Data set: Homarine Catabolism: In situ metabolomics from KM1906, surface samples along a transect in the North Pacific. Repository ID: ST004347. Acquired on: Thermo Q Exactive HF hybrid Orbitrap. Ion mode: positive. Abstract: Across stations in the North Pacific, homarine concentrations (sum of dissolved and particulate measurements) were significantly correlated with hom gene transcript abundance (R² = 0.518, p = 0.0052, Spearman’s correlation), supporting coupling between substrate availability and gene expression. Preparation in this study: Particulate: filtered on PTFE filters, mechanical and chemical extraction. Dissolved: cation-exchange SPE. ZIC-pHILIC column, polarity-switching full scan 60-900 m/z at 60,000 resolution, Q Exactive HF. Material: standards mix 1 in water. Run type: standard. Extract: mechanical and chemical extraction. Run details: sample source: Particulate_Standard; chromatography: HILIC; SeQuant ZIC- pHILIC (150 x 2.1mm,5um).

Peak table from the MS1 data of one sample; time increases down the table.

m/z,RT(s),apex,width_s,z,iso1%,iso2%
326.978,704,5.1e4,14,-,-,-
105.045,704,5.0e4,12,-,-,-
123.996,704,2.5e4,8,-,-,-
205.086,704,2.1e4,16,-,-,-
122.060,704,1.9e4,13,-,-,-
335.080,705,8.6e4,11,-,-,-
351.110,705,4.5e4,13,-,-,-
536.165,705,3.2e4,15,-,-,-
189.113,705,2.8e4,48,-,-,-
436.099,705,2.4e4,9,-,-,-
130.967,705,2.3e4,6,-,-,-
167.154,705,2.1e4,25,-,-,-
185.072,705,2.0e4,7,-,-,-
165.991,706,5.2e4,72,-,-,-
206.000,706,5.2e4,14,-,-,-
373.092,706,4.7e4,13,-,-,-
172.999,706,3.1e4,15,-,-,-
476.162,706,2.7e4,9,-,-,-
156.991,707,1.0e5,93,-,-,-
271.058,707,8.9e4,18,-,-,-
158.986,707,4.3e4,42,-,-,-
227.278,707,3.6e4,22,-,-,-
140.143,707,2.7e4,39,-,-,-
147.080,707,2.2e4,10,-,-,-
88.022,707,5.7e4,22,-,-,-
252.000,707,3.8e4,22,-,-,-
290.135,707,2.9e4,16,-,-,-
111.081,707,2.6e4,12,-,-,-
451.069,707,2.5e4,9,-,-,-
183.102,707,2.3e4,14,-,-,-
170.997,707,2.0e4,9,-,-,-
420.332,707,1.9e4,14,-,-,-
345.045,708,3.5e4,15,-,-,-
234.156,708,2.9e4,22,-,-,-
316.188,708,2.6e4,15,-,-,-
194.997,709,6.7e4,96,-,-,-
227.183,709,2.6e4,42,-,-,-
89.080,709,2.5e4,5,-,-,-
270.066,710,9.5e4,19,-,-,-
313.026,710,5.8e4,17,-,-,-
